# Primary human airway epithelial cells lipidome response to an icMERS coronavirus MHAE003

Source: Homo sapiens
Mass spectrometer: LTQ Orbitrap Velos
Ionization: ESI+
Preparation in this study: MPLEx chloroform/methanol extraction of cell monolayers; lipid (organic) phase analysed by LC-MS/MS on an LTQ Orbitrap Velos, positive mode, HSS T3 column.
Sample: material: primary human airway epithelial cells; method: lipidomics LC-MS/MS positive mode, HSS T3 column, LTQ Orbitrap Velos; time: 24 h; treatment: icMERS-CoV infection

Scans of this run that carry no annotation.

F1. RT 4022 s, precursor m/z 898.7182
{881.795, 5}
{880.961, 39}
{879.941, 18}
{840.328, 4}
{713.859, 18}
{642.734, 9}
{641.759, 5}
{634.636, 5}
{616.758, 13}
{615.629, 16}
{184.120, 100}

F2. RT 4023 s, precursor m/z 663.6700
{607.389, 25}
{551.327, 76}
{495.264, 100}
{439.203, 11}
{95.085, 4}

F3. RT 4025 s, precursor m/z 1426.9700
{878.638, 45}
{877.627, 41}
{852.611, 72}
{851.601, 100}
{850.609, 82}
{849.598, 84}
{824.584, 32}
{823.603, 42}
{604.653, 18}
{578.627, 23}
{577.672, 36}
{576.617, 32}
{575.632, 32}
{549.546, 17}

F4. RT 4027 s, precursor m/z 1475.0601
{1298.881, 21}
{900.482, 18}
{899.469, 16}
{882.471, 17}
{872.449, 25}
{871.447, 15}
{604.531, 35}
{603.532, 27}
{576.505, 18}
{575.498, 36}
{296.950, 63}
{278.940, 100}
{274.970, 13}
{198.974, 15}

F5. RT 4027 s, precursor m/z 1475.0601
{1457.100, 15}
{1193.129, 11}
{900.668, 96}
{899.588, 100}
{882.714, 65}
{881.614, 64}
{872.687, 71}
{871.567, 92}
{854.631, 30}
{853.585, 72}
{604.657, 11}
{603.680, 20}
{576.639, 12}
{575.680, 7}

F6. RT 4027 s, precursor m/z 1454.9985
{1298.689, 12}
{1269.514, 12}
{606.542, 18}
{605.538, 28}
{604.534, 24}
{603.532, 12}
{578.512, 12}
{577.510, 22}
{576.504, 21}
{575.498, 13}
{276.973, 31}
{275.971, 15}
{274.968, 100}
{256.957, 15}

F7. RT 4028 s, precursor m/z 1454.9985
{881.654, 44}
{880.616, 86}
{879.690, 100}
{878.651, 56}
{853.701, 36}
{852.646, 88}
{851.595, 86}
{850.633, 55}
{606.715, 17}
{605.732, 36}
{604.649, 32}
{578.761, 16}
{577.678, 21}
{576.640, 31}

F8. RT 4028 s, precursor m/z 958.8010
{941.964, 15}
{941.003, 50}
{940.104, 17}
{924.860, 7}
{923.831, 83}
{907.858, 100}
{905.843, 26}
{669.768, 5}
{659.670, 16}
{641.613, 22}
{631.727, 5}
{605.564, 5}
{603.703, 21}
{575.661, 5}

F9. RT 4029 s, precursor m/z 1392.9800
{1376.082, 100}
{1375.152, 100}
{1356.711, 48}
{1346.015, 42}
{1343.173, 36}
{1334.338, 56}
{1333.249, 34}
{1332.382, 39}
{982.909, 29}
{909.642, 61}
{845.732, 29}
{790.140, 30}
{782.709, 28}
{708.662, 28}

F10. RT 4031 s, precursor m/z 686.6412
{669.710, 78}
{668.802, 100}
{667.954, 23}
{651.733, 39}
{651.072, 8}
{628.696, 17}
{523.629, 8}
{469.501, 9}
{431.151, 27}
{430.183, 13}
{429.158, 11}
{387.374, 51}
{385.430, 9}
{384.398, 11}

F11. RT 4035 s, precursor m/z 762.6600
{745.785, 58}
{744.870, 13}
{727.771, 11}
{601.636, 30}
{575.641, 16}
{573.601, 25}
{547.561, 100}
{545.557, 20}
{519.551, 63}
{493.521, 27}
{491.522, 82}
{465.470, 68}
{463.458, 30}
{184.074, 35}

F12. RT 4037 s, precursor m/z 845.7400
{827.861, 24}
{704.884, 8}
{660.697, 36}
{589.581, 7}
{184.954, 9}
{184.046, 100}

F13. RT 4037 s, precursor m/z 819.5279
{802.661, 16}
{801.947, 9}
{801.084, 11}
{634.786, 17}
{463.531, 100}
{322.034, 17}
{184.100, 13}

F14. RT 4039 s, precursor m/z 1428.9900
{880.652, 26}
{879.688, 37}
{854.649, 30}
{853.572, 49}
{852.710, 100}
{851.670, 86}
{850.565, 56}
{849.607, 26}
{825.696, 28}
{824.737, 25}
{578.668, 39}
{577.755, 27}
{576.635, 29}
{549.610, 24}

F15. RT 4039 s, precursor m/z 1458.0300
{1440.322, 100}
{1425.615, 59}
{897.620, 59}
{883.583, 77}
{882.755, 39}
{881.752, 42}
{880.675, 43}
{879.715, 50}
{866.375, 42}
{855.715, 37}
{854.633, 63}
{853.739, 78}
{852.743, 50}
{603.691, 42}

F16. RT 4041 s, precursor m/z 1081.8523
{1064.208, 73}
{1063.530, 100}
{1050.053, 78}
{1049.033, 25}
{781.553, 62}
{603.713, 33}
{576.601, 21}
{522.636, 53}
{521.553, 31}
{520.540, 32}
{507.513, 23}
{506.610, 28}
{505.561, 40}
{470.461, 20}

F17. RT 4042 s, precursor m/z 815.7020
{797.833, 53}
{630.737, 10}
{452.494, 15}
{451.514, 9}
{424.491, 14}
{423.420, 8}
{393.301, 24}
{392.304, 36}
{391.304, 7}
{390.332, 9}
{365.270, 15}
{364.269, 24}
{184.875, 5}
{184.024, 100}

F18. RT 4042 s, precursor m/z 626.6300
{626.622, 9}
{608.621, 19}
{607.664, 4}
{590.611, 10}
{370.394, 69}
{369.391, 100}
{368.388, 44}
{353.396, 8}
{352.393, 5}
{301.292, 5}
{297.333, 7}
{296.330, 7}
{283.281, 8}
{282.279, 5}

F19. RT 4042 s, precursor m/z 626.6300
{608.729, 10}
{607.755, 7}
{370.392, 45}
{369.441, 100}
{368.450, 49}
{301.302, 4}

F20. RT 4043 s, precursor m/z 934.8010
{917.863, 7}
{916.965, 17}
{916.264, 6}
{900.923, 8}
{899.918, 52}
{883.917, 100}
{881.899, 25}
{757.829, 11}
{743.802, 11}
{617.674, 46}
{603.693, 22}
{601.641, 31}
{577.680, 6}
{493.471, 7}

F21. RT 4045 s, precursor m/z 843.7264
{825.886, 37}
{658.695, 20}
{184.034, 100}

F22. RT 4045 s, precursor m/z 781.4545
{764.628, 27}
{763.803, 22}
{762.756, 18}
{746.804, 5}
{737.784, 7}
{725.726, 7}
{722.605, 10}
{721.626, 14}
{597.656, 5}
{407.423, 100}
{392.411, 5}
{391.372, 14}
{390.313, 14}
{340.032, 14}

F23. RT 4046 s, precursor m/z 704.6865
{687.743, 5}
{686.805, 100}
{686.021, 9}
{365.274, 6}
{364.351, 4}
{184.066, 17}

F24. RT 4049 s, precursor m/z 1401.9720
{1384.030, 78}
{1112.994, 20}
{853.590, 58}
{852.641, 100}
{851.576, 60}
{827.771, 25}
{825.648, 85}
{824.696, 92}
{823.525, 34}
{798.813, 17}
{797.892, 25}
{579.755, 23}
{551.658, 22}
{549.508, 21}

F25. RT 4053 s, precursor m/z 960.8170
{943.939, 83}
{943.008, 39}
{941.964, 7}
{926.956, 6}
{925.933, 87}
{925.083, 9}
{910.007, 100}
{907.929, 20}
{643.766, 21}
{643.150, 7}
{627.618, 6}
{605.647, 7}
{603.655, 13}
{577.734, 6}

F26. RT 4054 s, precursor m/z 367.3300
{349.293, 51}
{255.214, 68}
{241.196, 77}
{233.186, 35}
{227.171, 37}
{219.195, 76}
{213.156, 39}
{187.147, 40}
{173.126, 55}
{161.152, 41}
{159.094, 100}
{147.100, 79}
{145.068, 91}
{133.020, 46}

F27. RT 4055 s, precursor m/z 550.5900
{533.672, 30}
{532.708, 100}
{300.362, 10}
{298.323, 5}
{296.335, 25}
{294.344, 25}
{284.321, 5}
{267.270, 9}

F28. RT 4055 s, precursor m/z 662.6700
{644.663, 13}
{311.312, 9}
{294.306, 13}
{293.302, 39}
{292.299, 28}
{284.284, 7}
{283.282, 24}
{282.279, 19}
{268.299, 9}
{266.274, 29}
{265.271, 100}
{264.268, 82}
{253.271, 12}
{252.267, 10}

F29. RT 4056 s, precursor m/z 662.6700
{644.808, 100}
{643.807, 36}
{632.789, 14}
{631.821, 5}
{294.322, 5}
{293.341, 14}
{292.332, 11}
{266.301, 9}
{265.306, 32}
{264.317, 27}

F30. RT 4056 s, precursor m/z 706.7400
{689.800, 29}
{688.809, 100}
{687.928, 5}
{592.616, 8}
{564.599, 10}
{369.395, 23}
{338.379, 9}
{184.031, 37}
